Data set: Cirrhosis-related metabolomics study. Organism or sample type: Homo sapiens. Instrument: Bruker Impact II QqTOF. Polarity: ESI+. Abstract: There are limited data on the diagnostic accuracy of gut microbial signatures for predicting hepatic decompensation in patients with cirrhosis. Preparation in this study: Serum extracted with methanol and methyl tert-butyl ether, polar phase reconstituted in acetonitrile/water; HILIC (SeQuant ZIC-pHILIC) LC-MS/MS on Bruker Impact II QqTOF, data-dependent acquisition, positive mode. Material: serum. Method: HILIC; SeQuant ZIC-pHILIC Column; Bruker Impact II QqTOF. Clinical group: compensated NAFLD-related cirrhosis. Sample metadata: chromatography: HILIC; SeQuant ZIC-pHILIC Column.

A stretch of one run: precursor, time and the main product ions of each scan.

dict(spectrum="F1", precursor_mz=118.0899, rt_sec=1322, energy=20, mz=np.array([118.090]), intensity=np.array([100]))

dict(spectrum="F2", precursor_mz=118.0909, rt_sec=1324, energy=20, mz=np.array([118.090]), intensity=np.array([100]))

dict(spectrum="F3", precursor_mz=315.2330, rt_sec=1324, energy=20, mz=np.array([315.236]), intensity=np.array([100]))

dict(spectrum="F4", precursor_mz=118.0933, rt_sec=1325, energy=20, mz=np.array([118.091]), intensity=np.array([100]))

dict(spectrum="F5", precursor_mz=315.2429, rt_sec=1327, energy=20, mz=np.array([315.238]), intensity=np.array([100]))

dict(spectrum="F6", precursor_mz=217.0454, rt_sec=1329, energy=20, mz=np.array([98.979, 116.991]), intensity=np.array([100, 49]))

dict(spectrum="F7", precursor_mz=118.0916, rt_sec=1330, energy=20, mz=np.array([118.091]), intensity=np.array([100]))

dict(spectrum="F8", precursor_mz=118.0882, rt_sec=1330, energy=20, mz=np.array([118.090]), intensity=np.array([100]))

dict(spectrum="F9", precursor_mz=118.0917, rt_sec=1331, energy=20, mz=np.array([118.091]), intensity=np.array([100]))

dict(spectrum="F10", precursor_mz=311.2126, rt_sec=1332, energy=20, mz=np.array([311.207]), intensity=np.array([100]))

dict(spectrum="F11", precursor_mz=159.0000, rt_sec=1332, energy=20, mz=np.array([98.979]), intensity=np.array([100]))

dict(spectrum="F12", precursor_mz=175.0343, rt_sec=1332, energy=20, mz=np.array([118.091]), intensity=np.array([100]))

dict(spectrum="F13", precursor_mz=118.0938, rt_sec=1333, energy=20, mz=np.array([118.091]), intensity=np.array([100]))

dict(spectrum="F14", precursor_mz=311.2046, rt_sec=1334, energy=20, mz=np.array([311.207]), intensity=np.array([100]))

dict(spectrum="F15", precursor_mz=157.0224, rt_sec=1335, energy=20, mz=np.array([98.979, 116.990]), intensity=np.array([100, 63]))

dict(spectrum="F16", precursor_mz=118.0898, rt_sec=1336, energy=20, mz=np.array([118.091]), intensity=np.array([100]))

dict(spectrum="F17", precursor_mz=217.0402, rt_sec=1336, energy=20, mz=np.array([98.979]), intensity=np.array([100]))

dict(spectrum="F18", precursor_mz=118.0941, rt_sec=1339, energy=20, mz=np.array([118.091]), intensity=np.array([100]))

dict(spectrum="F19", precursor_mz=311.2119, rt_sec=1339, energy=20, mz=np.array([311.207]), intensity=np.array([100]))

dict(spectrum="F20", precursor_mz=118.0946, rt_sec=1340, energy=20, mz=np.array([118.090]), intensity=np.array([100]))

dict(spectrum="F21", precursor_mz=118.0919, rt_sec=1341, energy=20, mz=np.array([118.091]), intensity=np.array([100]))

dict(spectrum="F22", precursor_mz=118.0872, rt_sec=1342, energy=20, mz=np.array([118.090]), intensity=np.array([100]))

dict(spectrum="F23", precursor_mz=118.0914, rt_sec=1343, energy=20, mz=np.array([118.091]), intensity=np.array([100]))

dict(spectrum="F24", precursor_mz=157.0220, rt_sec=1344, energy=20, mz=np.array([98.979, 116.989]), intensity=np.array([100, 77]))

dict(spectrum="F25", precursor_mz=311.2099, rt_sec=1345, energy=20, mz=np.array([311.205]), intensity=np.array([100]))

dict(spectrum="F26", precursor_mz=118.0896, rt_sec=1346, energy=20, mz=np.array([118.090]), intensity=np.array([100]))

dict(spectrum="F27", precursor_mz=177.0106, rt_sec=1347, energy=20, mz=np.array([118.091]), intensity=np.array([100]))

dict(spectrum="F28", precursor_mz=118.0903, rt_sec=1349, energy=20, mz=np.array([118.091]), intensity=np.array([100]))

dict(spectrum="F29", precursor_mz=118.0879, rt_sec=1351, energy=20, mz=np.array([118.090]), intensity=np.array([100]))

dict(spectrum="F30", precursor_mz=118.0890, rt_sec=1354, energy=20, mz=np.array([118.091]), intensity=np.array([100]))

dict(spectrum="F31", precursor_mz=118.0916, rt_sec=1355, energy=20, mz=np.array([118.090]), intensity=np.array([100]))

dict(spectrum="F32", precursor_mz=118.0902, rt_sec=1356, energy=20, mz=np.array([118.090]), intensity=np.array([100]))

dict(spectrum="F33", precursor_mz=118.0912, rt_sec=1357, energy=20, mz=np.array([118.091]), intensity=np.array([100]))

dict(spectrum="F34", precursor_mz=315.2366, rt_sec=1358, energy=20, mz=np.array([315.238]), intensity=np.array([100]))

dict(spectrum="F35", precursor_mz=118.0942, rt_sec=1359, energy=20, mz=np.array([118.091]), intensity=np.array([100]))

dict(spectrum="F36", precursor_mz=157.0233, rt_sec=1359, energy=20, mz=np.array([98.979]), intensity=np.array([100]))

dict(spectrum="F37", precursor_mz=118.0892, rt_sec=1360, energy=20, mz=np.array([118.090]), intensity=np.array([100]))

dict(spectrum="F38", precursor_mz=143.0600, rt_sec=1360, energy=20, mz=np.array([83.025]), intensity=np.array([100]))

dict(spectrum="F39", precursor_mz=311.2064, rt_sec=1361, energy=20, mz=np.array([311.204]), intensity=np.array([100]))

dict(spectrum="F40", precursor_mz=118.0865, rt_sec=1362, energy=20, mz=np.array([118.092]), intensity=np.array([100]))

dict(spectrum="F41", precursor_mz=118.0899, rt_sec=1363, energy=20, mz=np.array([118.090]), intensity=np.array([100]))

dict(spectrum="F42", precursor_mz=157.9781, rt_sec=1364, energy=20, mz=np.array([98.979, 116.990]), intensity=np.array([100, 51]))

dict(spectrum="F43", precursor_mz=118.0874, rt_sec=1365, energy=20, mz=np.array([118.090]), intensity=np.array([100]))

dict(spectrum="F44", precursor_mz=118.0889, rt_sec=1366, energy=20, mz=np.array([118.090]), intensity=np.array([100]))

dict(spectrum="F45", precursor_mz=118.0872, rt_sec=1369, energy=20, mz=np.array([118.091]), intensity=np.array([100]))

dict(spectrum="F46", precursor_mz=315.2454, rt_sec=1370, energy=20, mz=np.array([315.237]), intensity=np.array([100]))

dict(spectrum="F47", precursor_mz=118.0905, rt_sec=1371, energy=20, mz=np.array([118.091]), intensity=np.array([100]))

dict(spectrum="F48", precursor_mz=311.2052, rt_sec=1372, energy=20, mz=np.array([311.209]), intensity=np.array([100]))

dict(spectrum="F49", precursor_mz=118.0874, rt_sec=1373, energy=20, mz=np.array([118.091]), intensity=np.array([100]))

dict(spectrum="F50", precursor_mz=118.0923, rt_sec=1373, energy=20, mz=np.array([118.091]), intensity=np.array([100]))

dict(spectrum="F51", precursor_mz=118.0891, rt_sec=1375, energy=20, mz=np.array([118.091]), intensity=np.array([100]))

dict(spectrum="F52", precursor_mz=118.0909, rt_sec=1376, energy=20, mz=np.array([118.090]), intensity=np.array([100]))

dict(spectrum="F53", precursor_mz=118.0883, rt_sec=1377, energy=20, mz=np.array([118.091]), intensity=np.array([100]))

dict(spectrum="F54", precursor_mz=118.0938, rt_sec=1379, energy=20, mz=np.array([118.091]), intensity=np.array([100]))

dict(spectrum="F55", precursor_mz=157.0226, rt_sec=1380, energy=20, mz=np.array([98.979]), intensity=np.array([100]))

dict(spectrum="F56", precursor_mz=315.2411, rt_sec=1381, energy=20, mz=np.array([315.236]), intensity=np.array([100]))

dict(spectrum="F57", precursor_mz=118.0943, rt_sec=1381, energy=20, mz=np.array([118.090]), intensity=np.array([100]))

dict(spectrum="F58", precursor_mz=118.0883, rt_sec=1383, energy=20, mz=np.array([118.091]), intensity=np.array([100]))

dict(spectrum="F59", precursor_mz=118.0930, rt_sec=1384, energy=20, mz=np.array([118.091]), intensity=np.array([100]))

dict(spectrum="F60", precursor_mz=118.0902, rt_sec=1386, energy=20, mz=np.array([118.090]), intensity=np.array([100]))

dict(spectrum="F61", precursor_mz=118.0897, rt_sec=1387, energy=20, mz=np.array([118.091]), intensity=np.array([100]))

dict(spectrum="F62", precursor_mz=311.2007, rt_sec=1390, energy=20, mz=np.array([311.207]), intensity=np.array([100]))

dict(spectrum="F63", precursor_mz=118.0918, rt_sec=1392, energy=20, mz=np.array([118.091]), intensity=np.array([100]))

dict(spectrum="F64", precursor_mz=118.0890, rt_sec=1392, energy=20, mz=np.array([118.091]), intensity=np.array([100]))

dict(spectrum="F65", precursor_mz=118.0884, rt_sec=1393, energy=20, mz=np.array([118.090]), intensity=np.array([100]))

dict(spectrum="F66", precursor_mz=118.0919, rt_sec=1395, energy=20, mz=np.array([118.090]), intensity=np.array([100]))

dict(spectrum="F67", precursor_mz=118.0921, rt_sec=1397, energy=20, mz=np.array([118.091]), intensity=np.array([100]))

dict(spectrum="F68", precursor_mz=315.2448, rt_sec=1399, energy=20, mz=np.array([315.240]), intensity=np.array([100]))

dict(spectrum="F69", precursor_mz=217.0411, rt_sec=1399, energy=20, mz=np.array([98.979, 116.991]), intensity=np.array([100, 23]))

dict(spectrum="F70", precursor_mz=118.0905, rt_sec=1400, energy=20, mz=np.array([118.091]), intensity=np.array([100]))

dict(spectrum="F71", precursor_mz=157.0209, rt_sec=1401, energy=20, mz=np.array([98.980]), intensity=np.array([100]))

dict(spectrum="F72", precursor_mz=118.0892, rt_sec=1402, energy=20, mz=np.array([118.091]), intensity=np.array([100]))

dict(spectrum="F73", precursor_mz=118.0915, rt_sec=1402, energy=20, mz=np.array([118.090]), intensity=np.array([100]))

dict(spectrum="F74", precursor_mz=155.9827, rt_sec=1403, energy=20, mz=np.array([98.979]), intensity=np.array([100]))

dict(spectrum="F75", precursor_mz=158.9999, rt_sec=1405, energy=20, mz=np.array([98.979]), intensity=np.array([100]))

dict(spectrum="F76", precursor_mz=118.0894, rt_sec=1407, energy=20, mz=np.array([118.091]), intensity=np.array([100]))

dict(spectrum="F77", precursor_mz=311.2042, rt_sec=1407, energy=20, mz=np.array([311.208]), intensity=np.array([100]))

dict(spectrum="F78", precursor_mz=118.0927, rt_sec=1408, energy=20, mz=np.array([118.092]), intensity=np.array([100]))

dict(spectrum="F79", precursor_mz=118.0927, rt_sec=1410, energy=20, mz=np.array([118.091]), intensity=np.array([100]))

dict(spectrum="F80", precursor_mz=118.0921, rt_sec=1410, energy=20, mz=np.array([118.090]), intensity=np.array([100]))

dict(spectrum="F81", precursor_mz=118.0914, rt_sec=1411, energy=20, mz=np.array([118.090]), intensity=np.array([100]))

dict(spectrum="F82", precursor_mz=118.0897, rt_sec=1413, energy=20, mz=np.array([118.091]), intensity=np.array([100]))

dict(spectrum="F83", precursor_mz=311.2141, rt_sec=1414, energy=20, mz=np.array([311.208]), intensity=np.array([100]))

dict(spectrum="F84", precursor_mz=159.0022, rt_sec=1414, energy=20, mz=np.array([98.979]), intensity=np.array([100]))

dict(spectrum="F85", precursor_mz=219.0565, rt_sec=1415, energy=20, mz=np.array([98.979, 116.990]), intensity=np.array([100, 34]))

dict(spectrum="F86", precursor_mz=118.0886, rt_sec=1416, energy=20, mz=np.array([118.090]), intensity=np.array([100]))

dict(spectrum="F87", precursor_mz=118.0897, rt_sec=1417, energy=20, mz=np.array([118.091]), intensity=np.array([100]))

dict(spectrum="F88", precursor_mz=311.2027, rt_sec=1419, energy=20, mz=np.array([311.209]), intensity=np.array([100]))

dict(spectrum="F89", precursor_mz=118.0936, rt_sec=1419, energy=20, mz=np.array([118.091]), intensity=np.array([100]))

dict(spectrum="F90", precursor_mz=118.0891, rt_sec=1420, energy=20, mz=np.array([118.091]), intensity=np.array([100]))

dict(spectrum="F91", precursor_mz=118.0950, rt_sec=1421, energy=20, mz=np.array([118.090]), intensity=np.array([100]))

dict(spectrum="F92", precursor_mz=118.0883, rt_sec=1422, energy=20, mz=np.array([118.091]), intensity=np.array([100]))

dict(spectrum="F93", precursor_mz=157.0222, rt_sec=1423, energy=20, mz=np.array([98.979]), intensity=np.array([100]))

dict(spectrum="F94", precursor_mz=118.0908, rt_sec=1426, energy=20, mz=np.array([118.091]), intensity=np.array([100]))

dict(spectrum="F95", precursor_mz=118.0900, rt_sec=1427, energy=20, mz=np.array([118.090]), intensity=np.array([100]))

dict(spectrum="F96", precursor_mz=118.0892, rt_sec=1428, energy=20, mz=np.array([118.091]), intensity=np.array([100]))

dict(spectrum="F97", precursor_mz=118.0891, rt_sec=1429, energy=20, mz=np.array([118.090]), intensity=np.array([100]))

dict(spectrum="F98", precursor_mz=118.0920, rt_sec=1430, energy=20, mz=np.array([118.091]), intensity=np.array([100]))

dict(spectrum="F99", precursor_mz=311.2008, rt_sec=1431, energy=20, mz=np.array([311.209]), intensity=np.array([100]))

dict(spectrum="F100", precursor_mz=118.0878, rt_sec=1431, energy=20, mz=np.array([118.091]), intensity=np.array([100]))
